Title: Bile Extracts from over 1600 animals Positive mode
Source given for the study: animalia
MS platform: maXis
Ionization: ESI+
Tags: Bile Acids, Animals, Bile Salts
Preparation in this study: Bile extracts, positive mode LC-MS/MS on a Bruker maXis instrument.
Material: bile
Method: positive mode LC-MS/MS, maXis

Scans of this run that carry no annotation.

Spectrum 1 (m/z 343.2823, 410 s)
341.2611 / 8
310.0930 / 7
302.1273 / 11
301.1371 / 68
297.0701 / 7
271.0879 / 6
265.2752 / 10
264.2636 / 52
256.2559 / 8
208.0318 / 6
199.0763 / 7
186.0798 / 8
184.0729 / 100
183.9731 / 7
179.1032 / 7
177.1687 / 6
153.0887 / 6
137.0302 / 6

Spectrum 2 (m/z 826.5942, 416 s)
826.5984 / 12
768.5261 / 11
767.5204 / 25
765.5024 / 5
765.4695 / 4
764.4884 / 3
763.4953 / 3
645.5363 / 3
644.5300 / 15
643.5236 / 35
642.5160 / 4
641.5088 / 5
640.5045 / 4
603.5321 / 3
301.1388 / 3
185.0771 / 4
184.0730 / 100
146.9830 / 9

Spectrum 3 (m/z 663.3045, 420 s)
387.2587 / 3
385.1499 / 16
383.2460 / 3
353.1468 / 4
332.2253 / 8
331.2234 / 10
302.1439 / 36
301.1402 / 100
301.0533 / 3
291.0382 / 6
275.0399 / 3
274.0345 / 10
273.0285 / 58
272.9600 / 4
271.0974 / 4
200.9569 / 4
185.0718 / 3
184.0744 / 50

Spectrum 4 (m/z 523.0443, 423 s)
523.0410 / 23
521.3491 / 18
521.1939 / 15
488.0629 / 12
487.0732 / 28
435.0161 / 12
433.0162 / 16
333.0806 / 13
297.1107 / 19
247.0087 / 24
245.0136 / 63
221.0819 / 12
192.9646 / 18
190.9666 / 21
184.0733 / 100
174.9520 / 12
172.9567 / 28
149.0243 / 78

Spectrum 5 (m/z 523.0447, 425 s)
521.3467 / 16
521.2176 / 28
521.1485 / 10
489.0615 / 7
487.0685 / 9
301.1418 / 9
299.1205 / 34
277.1405 / 9
245.0841 / 16
245.0152 / 15
243.0584 / 8
190.9726 / 7
185.0753 / 7
184.0707 / 78
172.9586 / 9
150.0233 / 11
149.0228 / 100
104.1065 / 10

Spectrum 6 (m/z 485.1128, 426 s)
485.1139 / 48
375.1732 / 7
319.1154 / 4
299.1245 / 15
299.0565 / 4
248.0112 / 4
247.0087 / 15
245.0795 / 10
245.0126 / 36
227.0377 / 5
225.0483 / 4
192.9661 / 10
190.9682 / 26
184.0721 / 8
174.9497 / 7
172.9525 / 24
150.0279 / 7
149.0241 / 100

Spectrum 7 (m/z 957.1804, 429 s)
493.0786 / 9
492.0841 / 15
491.0802 / 66
490.0862 / 25
489.0825 / 100
300.1266 / 2
299.1247 / 13
247.0094 / 3
245.0790 / 2
245.0131 / 5
149.0241 / 2

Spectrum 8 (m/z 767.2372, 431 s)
765.5230 / 2
493.0789 / 6
492.0828 / 12
491.0812 / 58
490.9413 / 2
490.0864 / 28
489.0820 / 100
488.9272 / 2
300.1299 / 5
299.1225 / 26
277.1456 / 3
247.0109 / 7
246.0182 / 2
245.0778 / 6
245.0142 / 12
190.9693 / 3
184.0747 / 17
149.0229 / 6

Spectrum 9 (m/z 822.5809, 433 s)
768.5339 / 3
767.5185 / 12
765.4966 / 3
764.4947 / 3
763.4916 / 5
644.5292 / 2
643.5246 / 16
641.5134 / 4
640.4932 / 3
639.4926 / 10
489.0833 / 3
185.0775 / 7
184.0727 / 100
146.9818 / 5

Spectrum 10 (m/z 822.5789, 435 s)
822.5776 / 4
767.5260 / 14
765.5016 / 3
764.4980 / 3
763.4901 / 7
644.5211 / 3
643.5268 / 25
641.5099 / 7
640.4902 / 4
639.4957 / 13
489.0933 / 2
185.0760 / 7
184.0734 / 100
146.9799 / 5

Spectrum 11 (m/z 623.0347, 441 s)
623.0295 / 99
558.0208 / 34
541.0110 / 16
540.0058 / 100
478.9801 / 8
477.9846 / 42
475.9885 / 23
457.9860 / 11
455.9876 / 23
415.9740 / 15
413.9765 / 13
393.9693 / 26
373.9601 / 8
351.9620 / 12
331.9521 / 17
291.9373 / 7
289.9381 / 9
184.0728 / 8

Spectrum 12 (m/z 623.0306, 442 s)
623.0302 / 83
558.0137 / 33
541.0018 / 9
540.0053 / 100
477.9872 / 36
475.9911 / 22
457.9825 / 6
455.9887 / 25
415.9783 / 14
413.9813 / 19
393.9688 / 21
353.9591 / 8
351.9608 / 11
331.9541 / 15
309.9482 / 6
289.9422 / 10
287.9459 / 7
184.0709 / 8

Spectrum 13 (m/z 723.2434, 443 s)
668.4958 / 5
667.4882 / 7
666.4822 / 12
544.5131 / 5
543.4989 / 4
542.4880 / 20
449.0734 / 5
448.0927 / 15
447.0877 / 63
446.0965 / 24
445.0931 / 100
302.1461 / 19
301.1387 / 100
245.0804 / 5
186.0766 / 5
185.0724 / 8
184.0746 / 71
146.9821 / 10

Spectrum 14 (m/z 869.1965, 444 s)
687.5045 / 2
685.5037 / 2
450.0909 / 2
449.0904 / 10
448.0898 / 14
447.0890 / 66
446.0945 / 22
445.0919 / 100
246.0804 / 3
245.0784 / 23
184.0720 / 19

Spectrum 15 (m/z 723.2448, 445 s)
668.5024 / 5
667.4847 / 4
666.4890 / 16
544.5083 / 6
543.4934 / 5
542.4974 / 16
449.0798 / 3
448.0859 / 5
447.0912 / 54
446.0935 / 19
445.0916 / 100
302.1427 / 16
301.1392 / 91
245.0781 / 23
186.0765 / 8
185.0757 / 21
184.0731 / 58
146.9777 / 7

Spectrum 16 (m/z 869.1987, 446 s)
449.0896 / 10
448.0934 / 14
447.0896 / 73
446.0964 / 24
445.0921 / 100
245.0766 / 7
184.0741 / 6

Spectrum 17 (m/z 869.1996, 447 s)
449.0867 / 9
448.0931 / 14
447.0892 / 72
446.0955 / 26
445.0920 / 100
245.0804 / 3
184.0733 / 5

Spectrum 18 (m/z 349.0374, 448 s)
310.9731 / 8
294.9707 / 62
293.9796 / 13
292.9782 / 100
292.9068 / 7
274.9697 / 10
264.9853 / 9
264.2684 / 17
250.9884 / 8
248.9862 / 36
247.0151 / 7
246.9689 / 7
222.9624 / 6
187.0207 / 8
186.0193 / 11
184.0733 / 24
174.9487 / 7
172.9580 / 10

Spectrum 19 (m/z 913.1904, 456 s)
493.0724 / 6
492.0836 / 7
491.0799 / 24
490.0894 / 9
489.0793 / 37
421.0127 / 3
420.0252 / 3
419.0184 / 14
418.0273 / 5
417.0245 / 22
299.1243 / 13
245.0785 / 13
205.0854 / 9
184.0757 / 7
167.0350 / 3
150.0295 / 8
150.0111 / 2
149.0225 / 100

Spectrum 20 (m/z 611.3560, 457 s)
611.3533 / 100
609.3895 / 2
576.2615 / 5
575.2594 / 14
575.1473 / 2
522.2067 / 2
521.2162 / 4
447.1299 / 2
373.1949 / 3
353.1730 / 2
351.0877 / 1
327.2208 / 9
301.1306 / 2
204.0762 / 2
203.0711 / 9
184.0697 / 1
159.0801 / 2
149.0235 / 6

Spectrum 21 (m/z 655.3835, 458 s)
655.3806 / 100
653.4199 / 4
569.2885 / 1
534.9736 / 1
382.2587 / 1
317.2064 / 2
310.0671 / 1
303.1266 / 2
301.1389 / 1
301.1022 / 1
259.0891 / 1
258.0473 / 1
248.0497 / 2
186.0674 / 1
184.0737 / 5
158.9756 / 1
150.0648 / 1
111.1124 / 1

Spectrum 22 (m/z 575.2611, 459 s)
575.2585 / 100
522.2261 / 3
521.2144 / 12
520.1992 / 7
519.2012 / 17
447.1450 / 4
446.1222 / 2
445.1186 / 7
373.2003 / 7
371.1723 / 6
355.1892 / 6
353.1688 / 7
301.1369 / 6
264.2682 / 5
245.0786 / 6
203.0614 / 2
184.0747 / 2
149.0265 / 3

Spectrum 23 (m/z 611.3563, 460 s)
611.3546 / 100
609.4044 / 3
576.2609 / 5
575.2646 / 13
575.2178 / 4
521.2138 / 6
447.1393 / 3
373.1997 / 3
354.1847 / 2
327.2283 / 5
301.1364 / 2
205.0799 / 3
203.0697 / 14
203.0479 / 4
185.0610 / 2
184.0633 / 2
150.0315 / 2
149.0248 / 16

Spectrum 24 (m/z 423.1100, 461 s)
312.9832 / 4
310.9851 / 7
295.9747 / 6
294.9726 / 57
293.9775 / 15
292.9748 / 100
266.9775 / 4
264.9800 / 7

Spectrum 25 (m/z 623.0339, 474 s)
623.0292 / 99
621.1424 / 16
558.0157 / 35
541.0092 / 13
540.0035 / 100
477.9880 / 45
475.9901 / 31
455.9826 / 23
415.9707 / 9
413.9774 / 18
395.9712 / 9
393.9682 / 25
373.9510 / 10
351.9548 / 11
331.9549 / 19
289.9262 / 9
269.9330 / 9
184.0730 / 14

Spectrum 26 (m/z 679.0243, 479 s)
606.9688 / 10
604.9639 / 8
489.0629 / 4
435.0202 / 6
433.0164 / 6
248.0117 / 4
247.0061 / 33
246.0166 / 8
245.0131 / 61
243.0643 / 4
192.9613 / 14
190.9653 / 27
185.0767 / 7
184.0728 / 100
184.0316 / 7
174.9549 / 14
172.9550 / 18
149.0226 / 23

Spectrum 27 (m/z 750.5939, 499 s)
748.5663 / 2
747.5638 / 3
743.5345 / 4
742.5353 / 6
720.5681 / 4
695.4574 / 12
694.5132 / 23
683.4650 / 5
597.4781 / 2
571.4715 / 9
570.5198 / 14
549.4771 / 5
415.2639 / 3
414.2678 / 23
413.2646 / 89
185.0759 / 9
184.0733 / 100
146.9820 / 18

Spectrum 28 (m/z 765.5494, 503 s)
765.5426 / 100
721.4754 / 3
710.4820 / 3
709.4872 / 6
709.4681 / 6
695.1634 / 4
693.1605 / 7
597.4814 / 5
585.4812 / 11
575.2642 / 3
563.4989 / 8
351.0861 / 3
203.0696 / 16
186.0779 / 4
185.0744 / 9
184.0721 / 60
149.0233 / 15
146.9804 / 34

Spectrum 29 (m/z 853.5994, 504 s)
853.5964 / 100
796.5102 / 2
795.5137 / 4
782.5615 / 3
781.5452 / 3
742.5358 / 2
722.4744 / 2
673.5229 / 2
672.5190 / 2
671.5174 / 5
668.5833 / 2
667.4791 / 2
598.4776 / 3
597.4862 / 2
577.5124 / 2
305.9799 / 3
184.0727 / 16
146.9821 / 4

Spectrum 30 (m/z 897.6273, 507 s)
897.6304 / 100
782.5616 / 2
780.5526 / 6
769.5098 / 2
768.5582 / 2
743.5354 / 2
742.5342 / 3
723.4674 / 1
722.4681 / 2
713.4988 / 2
624.4542 / 2
597.4735 / 1
501.3932 / 2
324.9897 / 3
315.9996 / 1
184.0717 / 5
146.9775 / 4
133.1131 / 2

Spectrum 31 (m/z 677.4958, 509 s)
677.4952 / 100
199.0990 / 1
188.0656 / 1
184.0718 / 1
171.0668 / 1

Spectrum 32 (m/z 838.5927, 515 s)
838.5950 / 37
781.5584 / 24
780.5242 / 30
779.5244 / 52
769.5511 / 28
768.5494 / 50
721.4721 / 12
710.4776 / 22
709.4835 / 35
656.5375 / 37
655.5280 / 100
601.5182 / 11
586.4925 / 19
585.4856 / 44
563.4990 / 16
421.2262 / 12
184.0732 / 89
146.9823 / 99

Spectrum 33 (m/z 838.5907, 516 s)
838.5919 / 44
781.5408 / 18
780.5251 / 37
779.5118 / 51
769.5535 / 35
768.5476 / 51
768.4768 / 13
721.4803 / 14
710.4905 / 13
709.4714 / 33
656.5289 / 30
656.4593 / 11
655.5197 / 100
586.4828 / 13
585.4841 / 38
563.5001 / 12
184.0735 / 99
146.9826 / 77

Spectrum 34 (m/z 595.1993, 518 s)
595.2005 / 100
593.4877 / 4
593.4268 / 4
593.3827 / 4
592.4570 / 4
592.4111 / 4
591.4583 / 5
458.3136 / 3
457.3272 / 4
351.2034 / 3
283.2560 / 4
252.8871 / 3
200.9549 / 3
190.9153 / 3

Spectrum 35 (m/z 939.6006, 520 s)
939.6054 / 100
937.5970 / 7
807.5613 / 4
806.5720 / 7
781.5197 / 3
769.5630 / 4
769.5065 / 3
768.5329 / 7
747.4934 / 5
743.5422 / 3
659.6084 / 3
658.6199 / 4
623.5114 / 4
585.4821 / 4
301.1388 / 3
284.9164 / 3
184.0624 / 5
146.9819 / 8

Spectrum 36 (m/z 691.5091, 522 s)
691.5132 / 100
689.5131 / 2
688.6194 / 2
646.4481 / 1
628.4604 / 2
415.3166 / 1
410.9141 / 1
357.9420 / 1
324.2009 / 2
232.0931 / 1
226.9597 / 1
226.9214 / 2
200.9556 / 1
188.0653 / 2
185.0723 / 3
184.0750 / 46
129.0536 / 1
127.0421 / 2

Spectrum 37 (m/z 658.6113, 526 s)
658.6100 / 100
656.5104 / 2
655.5002 / 3
655.3222 / 2
290.1833 / 4
289.1789 / 3
264.2666 / 2
262.2568 / 2
252.8841 / 3
216.9138 / 2
200.9577 / 2
184.8851 / 3
184.0762 / 3
125.9356 / 2

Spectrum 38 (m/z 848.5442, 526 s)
789.4973 / 12
782.5824 / 14
781.5533 / 29
780.5521 / 80
723.4982 / 9
722.4771 / 15
721.4804 / 42
667.4662 / 10
665.5164 / 11
663.4753 / 11
598.4875 / 35
597.4813 / 47
576.4750 / 8
575.4998 / 21
200.9525 / 15
184.0714 / 75
146.9814 / 100
104.1078 / 8

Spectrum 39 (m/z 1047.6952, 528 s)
1047.6953 / 100
840.6333 / 6
806.5759 / 6
781.5413 / 9
780.5519 / 23
780.4734 / 8
769.5274 / 9
768.5471 / 9
742.5711 / 10
742.5351 / 10
721.4700 / 10
633.3548 / 7
623.4550 / 6
586.4916 / 7
184.0761 / 6
175.1033 / 9
149.0248 / 9
146.9838 / 11

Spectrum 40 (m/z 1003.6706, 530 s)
1003.6800 / 100
806.5715 / 6
796.4757 / 7
780.5522 / 10
769.5315 / 8
768.5583 / 19
747.4935 / 9
742.5375 / 10
709.4742 / 6
623.5021 / 5
585.4798 / 8
554.3836 / 13
553.3641 / 13
446.9204 / 5
313.1815 / 8
226.9528 / 6
184.0742 / 8
146.9772 / 15

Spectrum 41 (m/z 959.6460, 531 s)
959.6504 / 100
824.5760 / 6
806.5713 / 8
780.5509 / 7
768.5560 / 10
768.4991 / 5
756.5652 / 5
755.5500 / 5
754.5175 / 6
753.6205 / 5
694.5285 / 4
553.3904 / 6
313.1808 / 7
294.9413 / 5
226.9548 / 8
216.9147 / 5
184.0736 / 9
146.9811 / 12

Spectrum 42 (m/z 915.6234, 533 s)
915.6203 / 100
826.6010 / 3
781.5511 / 8
780.5504 / 17
780.4047 / 3
722.4648 / 4
721.4730 / 11
598.5024 / 5
597.4945 / 8
575.4988 / 5
553.4135 / 3
553.3769 / 3
469.3135 / 3
336.9240 / 3
313.1791 / 4
200.9608 / 4
184.0766 / 5
146.9791 / 9

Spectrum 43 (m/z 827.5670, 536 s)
827.5676 / 100
825.5649 / 8
824.5860 / 6
769.5286 / 7
768.5493 / 18
767.4888 / 9
765.4796 / 8
709.4821 / 9
645.5095 / 6
643.5263 / 18
642.5090 / 13
641.5189 / 10
553.3875 / 14
313.1855 / 9
226.9536 / 8
216.9200 / 6
184.0729 / 70
146.9814 / 16

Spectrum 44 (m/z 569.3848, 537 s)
569.3876 / 100
567.4393 / 5
567.3980 / 4
511.2863 / 3
296.9088 / 3
296.3235 / 3
284.2929 / 4
226.9526 / 8
226.8599 / 3
189.1608 / 3
184.8909 / 4
158.9683 / 13
107.0859 / 4

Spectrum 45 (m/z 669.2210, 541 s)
669.2208 / 100
667.4861 / 5
667.3967 / 4
666.4863 / 3
613.1535 / 7
533.4109 / 4
532.4573 / 7
441.2884 / 4
348.8936 / 3
332.8398 / 4
312.2923 / 8
311.2979 / 10
309.2508 / 4
282.2790 / 4
264.2630 / 9
226.9486 / 13
200.9501 / 11
135.0055 / 4

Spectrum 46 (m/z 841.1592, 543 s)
841.1587 / 100
839.2007 / 8
838.5792 / 10
838.1831 / 8
837.2189 / 5
781.5416 / 7
780.5170 / 9
779.4945 / 8
770.5522 / 5
769.5284 / 7
710.4832 / 7
656.5350 / 11
655.5297 / 23
597.4847 / 8
585.4866 / 5
226.9548 / 9
184.0739 / 29
146.9830 / 26

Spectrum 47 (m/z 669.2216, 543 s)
669.2227 / 100
667.4940 / 4
666.4883 / 6
665.4850 / 8
465.1564 / 4
312.2959 / 7
311.3010 / 11
309.2478 / 5
299.0602 / 4
268.1624 / 5
245.0780 / 8
231.1312 / 5
226.9544 / 7
226.9164 / 5
224.0847 / 5
200.9572 / 17
158.9653 / 8

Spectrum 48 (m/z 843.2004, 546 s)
843.2053 / 100
841.5798 / 13
841.1691 / 31
840.9910 / 6
840.1985 / 6
839.5966 / 6
782.5405 / 5
722.4708 / 5
715.5514 / 4
656.5349 / 5
656.5071 / 5
421.2252 / 5
336.9271 / 5
242.9505 / 4
226.9535 / 8
200.9530 / 11
184.0739 / 34
146.9824 / 14

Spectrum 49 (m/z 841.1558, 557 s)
841.1586 / 100
839.5675 / 11
839.2044 / 17
838.2024 / 11
783.5839 / 18
782.5811 / 19
782.5385 / 17
780.5400 / 15
779.5115 / 15
723.5068 / 10
721.4746 / 9
656.5142 / 12
655.5386 / 15
599.4849 / 18
585.4800 / 12
226.9536 / 9
184.0775 / 14
146.9827 / 37

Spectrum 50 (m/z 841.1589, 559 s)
841.1563 / 100
783.5656 / 5
782.5811 / 13
782.5325 / 10
781.5126 / 5
780.5399 / 6
770.5541 / 5
769.5657 / 7
724.5016 / 5
723.4986 / 11
656.5358 / 5
655.5594 / 5
600.4902 / 6
599.4974 / 9
577.5082 / 6
226.9538 / 13
184.0731 / 10
146.9816 / 34

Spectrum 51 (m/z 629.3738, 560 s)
629.3753 / 100
627.4948 / 5
627.4230 / 5
626.6076 / 4
560.4951 / 6
559.4506 / 4
301.1297 / 4
244.9363 / 5
227.0272 / 4
226.9462 / 6

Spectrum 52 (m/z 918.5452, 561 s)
916.1877 / 59
915.1833 / 41
794.5746 / 9
784.5826 / 12
783.5659 / 51
783.5172 / 20
782.5691 / 100
780.5508 / 15
780.5078 / 13
724.5125 / 26
723.4918 / 52
721.4776 / 12
600.5012 / 22
599.5044 / 25
577.5187 / 16
467.0957 / 13
226.9535 / 12
146.9845 / 72

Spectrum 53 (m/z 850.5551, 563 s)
784.5756 / 15
783.5684 / 45
782.5657 / 100
780.5392 / 11
724.4960 / 17
723.4983 / 60
600.4970 / 18
599.5024 / 46
578.5064 / 14
577.5169 / 27
373.0849 / 13
371.0995 / 14
359.0248 / 26
356.0667 / 11
355.0669 / 44
299.0614 / 21
285.0099 / 11
146.9829 / 78

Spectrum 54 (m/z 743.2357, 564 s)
743.2386 / 100
741.6318 / 2
688.1713 / 3
687.1818 / 2
684.4730 / 4
684.4210 / 2
683.4827 / 4
683.4302 / 2
683.3928 / 2
673.6292 / 6
672.6157 / 9
560.4756 / 4
559.4692 / 5
537.4754 / 6
535.5123 / 2
185.0675 / 2
184.0735 / 69
146.9815 / 18

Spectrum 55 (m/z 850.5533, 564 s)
784.5922 / 11
783.5721 / 57
782.5645 / 100
781.5628 / 9
780.5549 / 10
724.4916 / 15
723.5004 / 59
600.4980 / 24
599.4976 / 57
597.4781 / 11
578.5285 / 14
577.5131 / 17
569.3721 / 7
355.0615 / 11
301.1448 / 11
299.0644 / 11
285.0049 / 10
146.9828 / 69

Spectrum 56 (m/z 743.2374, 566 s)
743.2358 / 68
684.4664 / 3
683.4443 / 6
683.3869 / 2
673.6279 / 8
672.6290 / 11
560.4872 / 5
560.4517 / 3
559.4604 / 7
538.4839 / 3
537.4720 / 5
185.0789 / 3
184.0729 / 100
146.9821 / 21

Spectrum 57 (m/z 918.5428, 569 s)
916.1932 / 13
916.1237 / 11
915.1780 / 16
784.5656 / 11
783.5675 / 51
782.5680 / 100
781.5515 / 6
780.5543 / 12
724.5040 / 23
723.5008 / 49
721.4645 / 7
601.5092 / 6
600.5116 / 17
599.5018 / 49
578.4973 / 8
577.5146 / 21
216.9231 / 5
146.9816 / 58

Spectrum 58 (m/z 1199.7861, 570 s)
1199.7830 / 100
1197.7921 / 7
1197.7170 / 4
1197.1946 / 2
850.5989 / 2
850.5107 / 2
841.3777 / 2
783.5277 / 3
782.5652 / 19
757.5167 / 3
756.5797 / 4
756.5165 / 3
723.4912 / 4
720.5472 / 3
557.1251 / 2

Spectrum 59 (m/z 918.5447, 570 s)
916.1682 / 17
915.1833 / 18
783.5685 / 36
783.5103 / 18
783.4604 / 10
782.5641 / 100
782.4326 / 5
780.5536 / 9
725.5111 / 9
724.4989 / 22
723.4866 / 42
601.5018 / 5
600.5027 / 24
599.4994 / 36
578.5247 / 8
577.5164 / 19
226.9449 / 6
146.9820 / 70

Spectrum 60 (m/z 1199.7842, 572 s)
1199.7800 / 100
1197.7932 / 4
850.5486 / 5
808.5755 / 5
783.5779 / 11
782.5695 / 18
782.4982 / 4
769.3010 / 4
756.5738 / 6
756.5274 / 5
726.5620 / 7
726.4850 / 4
724.5070 / 4
723.5011 / 6
723.4612 / 5
672.6328 / 6
599.5067 / 7
226.9388 / 4

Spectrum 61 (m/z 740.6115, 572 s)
687.1786 / 4
684.4838 / 3
683.4750 / 4
683.4052 / 2
682.4752 / 3
674.6470 / 14
673.6310 / 50
672.6259 / 100
672.4378 / 4
560.4683 / 3
559.4711 / 4
559.4210 / 4
538.4943 / 3
537.4860 / 7
521.1520 / 4
184.0748 / 15
164.9940 / 2
146.9809 / 17

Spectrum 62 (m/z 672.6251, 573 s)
672.6254 / 100
672.4412 / 3
671.5488 / 1

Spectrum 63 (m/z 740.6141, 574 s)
683.4483 / 5
681.4801 / 2
674.6390 / 13
674.5631 / 2
673.6326 / 42
673.4564 / 3
672.6293 / 100
672.4061 / 2
560.4734 / 2
559.4764 / 4
559.4299 / 3
537.4814 / 4
200.9543 / 2
184.0718 / 7
164.9907 / 2
146.9822 / 11

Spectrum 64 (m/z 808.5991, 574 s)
806.6165 / 4
806.5575 / 6
806.5012 / 4
748.4942 / 4
747.4884 / 7
742.5273 / 5
674.6486 / 6
674.6146 / 7
674.5655 / 5
673.6266 / 53
672.6246 / 100
625.4944 / 3
624.4917 / 4
623.4994 / 10
601.5160 / 4
559.4806 / 4
184.0702 / 36
146.9795 / 17

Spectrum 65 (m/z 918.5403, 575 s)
916.1777 / 6
916.1227 / 7
915.1482 / 6
784.5452 / 10
783.5805 / 33
782.5684 / 100
782.4394 / 11
780.5234 / 6
724.5140 / 17
723.4932 / 41
600.5013 / 10
599.5002 / 38
597.4849 / 5
579.5438 / 4
578.5139 / 11
577.5222 / 10
226.9546 / 6
146.9817 / 49

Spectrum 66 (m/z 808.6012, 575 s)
806.5799 / 5
748.4928 / 3
747.4890 / 5
742.5505 / 4
674.6321 / 12
674.5330 / 3
673.6255 / 50
672.6247 / 100
672.4945 / 7
625.4855 / 3
624.5031 / 4
623.5028 / 8
623.4651 / 6
601.5184 / 3
185.0674 / 4
184.0725 / 28
158.9617 / 3
146.9817 / 22

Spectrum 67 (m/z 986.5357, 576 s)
984.2584 / 6
850.5646 / 11
784.5985 / 8
784.5571 / 6
783.5664 / 43
783.4785 / 8
782.5627 / 100
780.5619 / 5
724.4826 / 9
723.4989 / 37
672.6540 / 6
600.5096 / 8
599.5055 / 29
577.5189 / 6
270.9768 / 7
216.9236 / 7
206.8978 / 6
146.9819 / 30

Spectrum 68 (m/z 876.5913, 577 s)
807.5695 / 5
747.5175 / 4
744.5164 / 4
673.6367 / 18
673.5754 / 4
672.6243 / 19
672.5621 / 6
623.4994 / 4
421.2446 / 5
288.2285 / 4
226.9521 / 100
226.9079 / 7
225.1034 / 6
224.0818 / 4
207.0478 / 7
158.9651 / 93
149.0303 / 4
146.9816 / 9

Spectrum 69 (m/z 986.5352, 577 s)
850.5356 / 8
794.5751 / 8
784.5521 / 18
783.5599 / 49
782.5630 / 100
780.5685 / 10
780.4825 / 6
756.5492 / 6
724.5030 / 7
724.3806 / 6
723.5010 / 39
723.4088 / 10
673.6207 / 6
672.6175 / 11
599.5013 / 13
270.9859 / 8
216.9238 / 9
146.9812 / 31

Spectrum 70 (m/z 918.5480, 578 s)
784.5749 / 13
783.5698 / 46
783.4313 / 6
782.5671 / 100
725.5717 / 6
724.4943 / 22
723.4982 / 49
601.5266 / 6
600.5206 / 16
600.4868 / 13
599.5066 / 37
599.4237 / 11
578.5309 / 7
577.5215 / 15
267.1492 / 6
226.9572 / 8
147.9839 / 9
146.9816 / 75

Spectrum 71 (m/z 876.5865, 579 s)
873.7109 / 5
873.6506 / 6
808.5873 / 7
807.5029 / 5
742.5280 / 6
674.6400 / 7
673.6330 / 9
673.5936 / 9
672.6259 / 29
672.5675 / 11
419.0194 / 6
227.9559 / 8
226.9528 / 100
207.0596 / 7
158.9651 / 68
150.0264 / 7
149.0240 / 23
146.9757 / 10

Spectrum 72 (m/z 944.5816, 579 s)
806.5333 / 4
782.5917 / 3
782.5400 / 4
673.6537 / 6
673.6072 / 5
673.5428 / 2
673.4881 / 3
672.6248 / 14
672.5404 / 3
599.5013 / 2
421.2456 / 3
336.9301 / 4
294.9451 / 10
228.9597 / 4
227.9528 / 4
226.9521 / 100
158.9638 / 28
146.9812 / 4

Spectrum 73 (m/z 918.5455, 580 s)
916.1962 / 6
916.1307 / 6
784.5779 / 10
783.5762 / 36
782.5696 / 100
780.5248 / 6
725.5084 / 8
724.4938 / 20
723.4975 / 31
721.4793 / 6
600.5008 / 19
599.4874 / 24
578.5127 / 6
577.5184 / 12
267.1557 / 6
226.9483 / 6
216.9140 / 6
146.9799 / 43

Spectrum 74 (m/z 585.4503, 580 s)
585.4457 / 100
583.3986 / 6
541.3862 / 4
529.3774 / 15
511.3674 / 5
300.3105 / 5
158.9619 / 7
104.9991 / 7
